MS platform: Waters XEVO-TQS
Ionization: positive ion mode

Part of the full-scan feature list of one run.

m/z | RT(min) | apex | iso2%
118.037 | 15.21 | 9.4e6 | -
333.927 | 15.21 | 9.2e6 | -
117.909 | 15.21 | 9.0e6 | -
118.165 | 15.21 | 8.9e6 | -
117.781 | 15.21 | 8.1e6 | -
334.439 | 15.21 | 7.2e6 | -
117.653 | 15.21 | 6.7e6 | -
118.293 | 15.21 | 6.5e6 | -
334.503 | 15.21 | 6.4e6 | -
178.906 | 15.21 | 5.5e6 | -
345.704 | 15.21 | 5.4e6 | -
178.714 | 15.21 | 5.3e6 | -
240.095 | 15.21 | 5.2e6 | -
179.098 | 15.21 | 4.9e6 | -
362.153 | 15.21 | 4.8e6 | -
361.641 | 15.21 | 4.7e6 | -
306.084 | 15.21 | 4.7e6 | -
362.089 | 15.21 | 4.4e6 | -
180.954 | 15.21 | 4.3e6 | -
360.233 | 15.26 | 7.8e7 | -
360.105 | 15.26 | 7.3e7 | -
360.169 | 15.26 | 6.8e7 | -
360.297 | 15.26 | 6.7e7 | -
360.041 | 15.26 | 6.5e7 | -
359.977 | 15.26 | 6.5e7 | -
359.913 | 15.26 | 6.4e7 | -
360.361 | 15.26 | 6.0e7 | -
360.425 | 15.26 | 5.8e7 | -
359.849 | 15.26 | 5.7e7 | -
359.785 | 15.26 | 4.6e7 | -
360.489 | 15.26 | 4.5e7 | -
359.721 | 15.26 | 3.5e7 | -
360.553 | 15.26 | 3.0e7 | -
361.001 | 15.26 | 2.1e7 | -
360.873 | 15.26 | 2.0e7 | -
361.193 | 15.26 | 2.0e7 | -
361.129 | 15.26 | 1.9e7 | -
361.321 | 15.26 | 1.8e7 | -
361.065 | 15.26 | 1.8e7 | -
361.257 | 15.26 | 1.8e7 | -
360.617 | 15.26 | 1.8e7 | -
361.449 | 15.26 | 1.7e7 | -
360.937 | 15.26 | 1.7e7 | -
360.809 | 15.26 | 1.6e7 | -
361.385 | 15.26 | 1.6e7 | -
360.745 | 15.26 | 1.6e7 | -
359.657 | 15.26 | 1.3e7 | -
361.513 | 15.26 | 1.2e7 | -
118.101 | 15.26 | 1.0e7 | -
117.845 | 15.26 | 8.6e6 | -
118.229 | 15.26 | 8.4e6 | -
361.577 | 15.26 | 7.2e6 | -
178.842 | 15.26 | 6.0e6 | -
179.226 | 15.26 | 5.2e6 | -
179.162 | 15.26 | 5.2e6 | -
178.970 | 15.26 | 5.1e6 | -
361.897 | 15.26 | 4.4e6 | -
178.586 | 15.26 | 4.3e6 | -
179.034 | 15.31 | 6.1e6 | -
117.589 | 15.31 | 5.2e6 | -
182.171 | 15.31 | 4.9e6 | -
721.094 | 15.38 | 1.1e7 | -
721.158 | 15.38 | 1.1e7 | -
720.902 | 15.38 | 9.4e6 | -
721.222 | 15.38 | 9.2e6 | -
721.414 | 15.38 | 9.0e6 | -
721.286 | 15.38 | 8.8e6 | -
721.478 | 15.38 | 8.5e6 | -
721.030 | 15.38 | 8.1e6 | -
720.966 | 15.38 | 7.7e6 | -
117.717 | 15.38 | 7.7e6 | -
721.542 | 15.38 | 7.1e6 | -
720.774 | 15.38 | 6.9e6 | -
178.778 | 15.38 | 6.1e6 | -
722.118 | 15.38 | 5.4e6 | -
182.107 | 15.38 | 5.1e6 | -
722.182 | 15.38 | 4.8e6 | -
722.054 | 15.38 | 4.7e6 | -
181.915 | 15.38 | 4.6e6 | -
722.374 | 15.38 | 4.6e6 | -
721.606 | 15.38 | 4.6e6 | -
721.734 | 15.38 | 4.3e6 | -
118.037 | 16.39 | 6.3e6 | -
796.300 | 16.39 | 4.5e6 | -
336.743 | 16.44 | 6.1e6 | -
810.189 | 16.44 | 5.3e6 | -
810.445 | 16.44 | 4.7e6 | -
336.999 | 16.49 | 6.4e6 | -
824.334 | 16.49 | 6.2e6 | -
337.127 | 16.49 | 5.6e6 | -
824.654 | 16.49 | 5.2e6 | -
338.087 | 16.49 | 5.2e6 | -
337.255 | 16.49 | 5.2e6 | -
824.462 | 16.49 | 5.1e6 | -
824.398 | 16.49 | 5.0e6 | -
824.206 | 16.49 | 4.4e6 | -
336.871 | 16.54 | 6.0e6 | -
338.023 | 16.54 | 5.9e6 | -
337.959 | 16.54 | 5.2e6 | -
337.063 | 16.54 | 5.2e6 | -
337.191 | 16.54 | 5.1e6 | -
824.526 | 16.54 | 5.0e6 | -
338.343 | 16.54 | 4.8e6 | -
824.142 | 16.54 | 4.7e6 | -
336.807 | 16.60 | 6.3e6 | -
336.679 | 16.60 | 4.9e6 | -
158.041 | 16.60 | 4.8e6 | -
338.215 | 16.60 | 4.7e6 | -
337.767 | 16.60 | 4.6e6 | -
358.953 | 16.60 | 4.5e6 | -
338.151 | 16.70 | 5.1e6 | -
336.935 | 17.07 | 6.9e6 | -
210.013 | 17.07 | 4.6e6 | -
157.913 | 17.07 | 4.5e6 | -
158.105 | 17.12 | 4.4e6 | -
304.676 | 17.18 | 4.7e6 | -
338.279 | 17.18 | 4.6e6 | -
239.007 | 17.28 | 4.6e6 | -
138.903 | 17.33 | 5.0e6 | -
337.895 | 17.39 | 4.9e6 | -
192.219 | 17.49 | 5.3e6 | -
279.138 | 17.55 | 6.8e6 | -
304.740 | 17.60 | 4.7e6 | -
182.811 | 17.70 | 5.1e6 | -
163.097 | 17.70 | 4.4e6 | -
304.932 | 17.76 | 6.4e6 | -
193.115 | 17.76 | 5.2e6 | -
363.753 | 17.76 | 4.5e6 | -
180.698 | 17.81 | 5.0e6 | -
353.832 | 17.81 | 4.5e6 | -
216.989 | 17.86 | 5.0e6 | -
201.884 | 17.91 | 5.1e6 | -
125.334 | 17.91 | 4.7e6 | -
148.952 | 17.97 | 4.4e6 | -
125.270 | 18.02 | 6.7e6 | -
142.039 | 18.02 | 4.4e6 | -
183.067 | 18.02 | 4.3e6 | -
275.298 | 18.07 | 4.5e6 | -
360.937 | 18.13 | 4.5e6 | -
359.657 | 18.13 | 4.4e6 | -
252.064 | 18.13 | 4.3e6 | -
131.863 | 18.18 | 9.5e6 | -
206.877 | 18.18 | 5.4e6 | -
141.847 | 18.18 | 5.2e6 | -
149.016 | 18.18 | 5.1e6 | -
131.799 | 18.23 | 9.5e6 | -
305.124 | 18.23 | 6.3e6 | -
126.038 | 18.23 | 5.2e6 | -
336.615 | 18.23 | 4.6e6 | -
194.780 | 18.23 | 4.5e6 | -
132.311 | 18.28 | 7.7e6 | -
275.874 | 18.28 | 4.4e6 | -
278.690 | 18.34 | 6.6e6 | -
167.001 | 18.34 | 4.9e6 | -
132.247 | 18.39 | 9.5e6 | -
132.183 | 18.39 | 9.4e6 | -
207.069 | 18.39 | 5.2e6 | -
131.927 | 18.44 | 9.7e6 | -
114.005 | 18.44 | 5.2e6 | -
154.584 | 18.44 | 4.7e6 | -
207.133 | 18.44 | 4.5e6 | -
210.205 | 18.44 | 4.4e6 | -
192.091 | 18.49 | 5.1e6 | -
194.844 | 18.49 | 5.1e6 | -
131.991 | 18.55 | 9.9e6 | -
361.065 | 18.55 | 5.3e6 | -
60.049 | 18.55 | 4.4e6 | -
123.542 | 18.60 | 6.9e6 | -
278.562 | 18.60 | 5.5e6 | -
363.753 | 18.60 | 4.9e6 | -
209.757 | 18.60 | 4.7e6 | -
122.326 | 18.60 | 4.4e6 | -
125.142 | 18.65 | 1.0e7 | -
136.087 | 18.65 | 9.7e6 | -
346.152 | 18.65 | 7.3e6 | -
223.966 | 18.65 | 5.3e6 | -
162.841 | 18.65 | 4.3e6 | -
136.151 | 18.71 | 1.1e7 | -
182.747 | 18.71 | 4.7e6 | -
124.566 | 18.71 | 4.7e6 | -
276.066 | 18.71 | 4.5e6 | -
360.809 | 18.71 | 4.4e6 | -
135.959 | 18.76 | 1.1e7 | -
132.119 | 18.81 | 1.0e7 | -
135.575 | 18.81 | 6.4e6 | -
59.793 | 18.81 | 4.8e6 | -
167.065 | 18.81 | 4.5e6 | -
312.869 | 18.81 | 4.5e6 | -
353.896 | 18.81 | 4.5e6 | -
149.976 | 18.86 | 9.5e6 | -
135.639 | 18.86 | 7.6e6 | -
192.155 | 18.86 | 5.0e6 | -
136.215 | 18.92 | 8.5e6 | -
167.193 | 18.92 | 6.4e6 | -
194.780 | 18.92 | 4.3e6 | -
131.735 | 18.97 | 8.9e6 | -
124.694 | 18.97 | 7.6e6 | -
136.279 | 18.97 | 6.9e6 | -
279.202 | 18.97 | 6.7e6 | -
207.133 | 18.97 | 5.0e6 | -
274.530 | 18.97 | 4.9e6 | -
59.921 | 18.97 | 4.7e6 | -
275.810 | 18.97 | 4.4e6 | -
124.118 | 19.02 | 1.8e7 | -
152.984 | 19.02 | 4.6e6 | -
114.197 | 19.02 | 4.5e6 | -
132.055 | 19.07 | 9.8e6 | -
170.842 | 19.07 | 4.6e6 | -
135.895 | 19.13 | 9.5e6 | -
274.786 | 19.13 | 7.7e6 | -
345.576 | 19.13 | 5.9e6 | -
127.190 | 19.13 | 5.0e6 | -
338.023 | 19.13 | 4.9e6 | -
166.937 | 19.13 | 4.7e6 | -
132.375 | 19.13 | 4.5e6 | -
123.990 | 19.18 | 1.8e7 | -
125.014 | 19.18 | 9.6e6 | -
166.169 | 19.18 | 6.9e6 | -
131.607 | 19.18 | 6.4e6 | -
223.838 | 19.18 | 4.9e6 | -
125.334 | 19.18 | 4.8e6 | -
364.073 | 19.18 | 4.5e6 | -
136.023 | 19.23 | 1.3e7 | -
225.566 | 19.23 | 8.0e6 | -
124.758 | 19.23 | 7.5e6 | -
278.626 | 19.23 | 6.9e6 | -
165.209 | 19.23 | 6.7e6 | -
226.974 | 19.23 | 4.9e6 | -
155.288 | 19.23 | 4.6e6 | -
294.692 | 19.23 | 4.4e6 | -
114.133 | 19.23 | 4.3e6 | -
225.950 | 19.29 | 1.5e7 | -
135.703 | 19.29 | 8.5e6 | -
209.821 | 19.29 | 5.7e6 | -
223.902 | 19.29 | 4.9e6 | -
346.344 | 19.29 | 4.6e6 | -
275.298 | 19.29 | 4.4e6 | -
124.950 | 19.34 | 8.8e6 | -
124.630 | 19.34 | 7.1e6 | -
364.009 | 19.34 | 5.0e6 | -
294.884 | 19.34 | 4.3e6 | -
226.206 | 19.39 | 1.2e7 | -
150.232 | 19.39 | 8.2e6 | -
150.296 | 19.39 | 6.4e6 | -
363.881 | 19.39 | 5.9e6 | -
194.908 | 19.39 | 5.1e6 | -
209.757 | 19.39 | 4.9e6 | -
124.886 | 19.44 | 1.1e7 | -
135.831 | 19.44 | 1.1e7 | -
125.078 | 19.44 | 9.3e6 | -
181.659 | 19.44 | 5.1e6 | -
354.088 | 19.44 | 4.6e6 | -
295.076 | 19.44 | 4.4e6 | -
354.152 | 19.44 | 4.3e6 | -
275.042 | 19.50 | 7.4e6 | -
238.943 | 19.50 | 5.4e6 | -
210.013 | 19.55 | 6.0e6 | -
313.893 | 19.55 | 4.7e6 | -
149.848 | 19.60 | 9.7e6 | -
206.941 | 19.60 | 4.6e6 | -
110.037 | 19.60 | 4.5e6 | -
123.926 | 19.65 | 1.8e7 | -
123.798 | 19.65 | 1.4e7 | -
123.670 | 19.65 | 1.3e7 | -
278.818 | 19.65 | 7.8e6 | -
207.005 | 19.65 | 5.3e6 | -
363.625 | 19.65 | 5.2e6 | -
345.512 | 19.65 | 5.1e6 | -
126.166 | 19.65 | 5.1e6 | -
125.910 | 19.65 | 5.0e6 | -
114.069 | 19.65 | 4.9e6 | -
125.846 | 19.65 | 4.6e6 | -
224.094 | 19.65 | 4.5e6 | -
312.933 | 19.65 | 4.4e6 | -
226.846 | 19.65 | 4.3e6 | -
346.216 | 19.71 | 6.5e6 | -
139.223 | 19.71 | 5.3e6 | -
336.871 | 19.71 | 4.8e6 | -
346.280 | 19.76 | 6.4e6 | -
274.914 | 19.76 | 6.3e6 | -
184.155 | 19.76 | 4.3e6 | -
195.164 | 19.76 | 4.3e6 | -
124.310 | 19.81 | 1.1e7 | -
243.231 | 19.81 | 6.5e6 | -
312.421 | 19.81 | 5.4e6 | -
336.743 | 19.81 | 4.4e6 | -
123.862 | 19.87 | 1.6e7 | -
150.168 | 19.87 | 1.0e7 | -
131.671 | 19.87 | 8.2e6 | -
191.835 | 19.87 | 4.7e6 | -
135.767 | 19.92 | 8.9e6 | -
125.206 | 19.92 | 8.2e6 | -
363.817 | 19.92 | 5.8e6 | -
223.966 | 19.92 | 5.1e6 | -
295.012 | 19.92 | 4.4e6 | -
195.100 | 19.92 | 4.3e6 | -
226.078 | 19.97 | 1.5e7 | -
124.822 | 19.97 | 8.7e6 | -
122.326 | 19.97 | 5.6e6 | -
364.137 | 19.97 | 5.6e6 | -
304.804 | 19.97 | 4.7e6 | -
170.970 | 19.97 | 4.6e6 | -
60.049 | 19.97 | 4.4e6 | -
208.925 | 19.97 | 4.3e6 | -
150.040 | 20.02 | 9.4e6 | -
274.850 | 20.02 | 6.8e6 | -
242.783 | 20.02 | 6.3e6 | -
275.234 | 20.02 | 6.0e6 | -
274.658 | 20.02 | 6.0e6 | -
363.689 | 20.02 | 5.8e6 | -
337.191 | 20.02 | 4.9e6 | -
127.062 | 20.02 | 4.7e6 | -
124.566 | 20.02 | 4.4e6 | -
124.246 | 20.08 | 1.5e7 | -
226.270 | 20.08 | 1.1e7 | -
166.233 | 20.08 | 6.2e6 | -
126.998 | 20.08 | 5.0e6 | -
126.102 | 20.08 | 4.8e6 | -
206.813 | 20.08 | 4.8e6 | -
113.941 | 20.08 | 4.6e6 | -
125.782 | 20.08 | 4.6e6 | -
150.104 | 20.13 | 9.7e6 | -
124.374 | 20.13 | 7.6e6 | -
278.754 | 20.13 | 6.9e6 | -
243.167 | 20.13 | 6.6e6 | -
242.655 | 20.13 | 5.8e6 | -
275.170 | 20.13 | 5.5e6 | -
223.838 | 20.13 | 4.9e6 | -
242.591 | 20.13 | 4.8e6 | -
126.038 | 20.13 | 4.7e6 | -
123.734 | 20.18 | 1.4e7 | -
149.720 | 20.18 | 8.4e6 | -
275.106 | 20.18 | 7.0e6 | -
212.061 | 20.18 | 4.5e6 | -
368.105 | 20.18 | 4.4e6 | -
226.014 | 20.23 | 1.5e7 | -
274.722 | 20.23 | 6.7e6 | -
209.821 | 20.23 | 5.5e6 | -
210.205 | 20.23 | 4.8e6 | -
295.076 | 20.23 | 4.6e6 | -
346.344 | 20.23 | 4.5e6 | -
126.934 | 20.23 | 4.5e6 | -
113.877 | 20.23 | 4.4e6 | -
206.749 | 20.23 | 4.3e6 | -
122.198 | 20.29 | 1.0e7 | -
226.334 | 20.29 | 8.9e6 | -
122.262 | 20.29 | 7.4e6 | -
242.911 | 20.29 | 7.1e6 | -
243.295 | 20.29 | 6.1e6 | -
199.900 | 20.29 | 5.9e6 | -
194.780 | 20.29 | 5.3e6 | -
210.141 | 20.29 | 5.0e6 | -
274.594 | 20.29 | 4.9e6 | -
242.847 | 20.34 | 7.3e6 | -
242.719 | 20.34 | 6.7e6 | -
162.969 | 20.34 | 4.5e6 | -
274.978 | 20.39 | 6.7e6 | -
363.945 | 20.39 | 6.0e6 | -
312.869 | 20.39 | 5.9e6 | -
353.960 | 20.39 | 4.4e6 | -
304.740 | 20.39 | 4.3e6 | -
145.944 | 20.45 | 5.3e6 | -
364.073 | 20.45 | 4.8e6 | -
114.069 | 20.45 | 4.5e6 | -
149.656 | 20.50 | 7.7e6 | -
164.633 | 20.55 | 4.7e6 | -
185.179 | 20.60 | 4.8e6 | -
313.189 | 20.60 | 4.7e6 | -
145.688 | 20.60 | 4.3e6 | -
149.592 | 20.66 | 6.7e6 | -
192.987 | 20.66 | 5.8e6 | -
146.200 | 20.66 | 4.4e6 | -
146.136 | 20.71 | 6.2e6 | -
226.142 | 20.76 | 1.4e7 | -
166.937 | 20.76 | 5.1e6 | -
114.005 | 20.76 | 4.7e6 | -
312.933 | 20.76 | 4.7e6 | -
313.893 | 20.76 | 4.6e6 | -
192.027 | 20.81 | 5.5e6 | -
125.974 | 20.81 | 5.1e6 | -
207.133 | 20.81 | 4.8e6 | -
225.758 | 20.87 | 1.2e7 | -
243.039 | 20.87 | 7.2e6 | -
194.972 | 20.87 | 5.1e6 | -
243.295 | 20.87 | 5.0e6 | -
211.933 | 20.87 | 4.7e6 | -
313.125 | 20.87 | 4.6e6 | -
216.989 | 20.87 | 4.5e6 | -
209.885 | 20.92 | 6.9e6 | -
313.061 | 20.92 | 5.1e6 | -
354.024 | 20.92 | 5.0e6 | -
124.182 | 20.97 | 2.0e7 | -
253.152 | 20.97 | 4.3e6 | -
199.388 | 21.03 | 5.4e6 | -
364.137 | 21.03 | 5.3e6 | -
145.880 | 21.03 | 5.1e6 | -
127.126 | 21.03 | 4.4e6 | -
122.070 | 21.08 | 1.1e7 | -
242.975 | 21.08 | 7.4e6 | -
121.622 | 21.08 | 6.5e6 | -
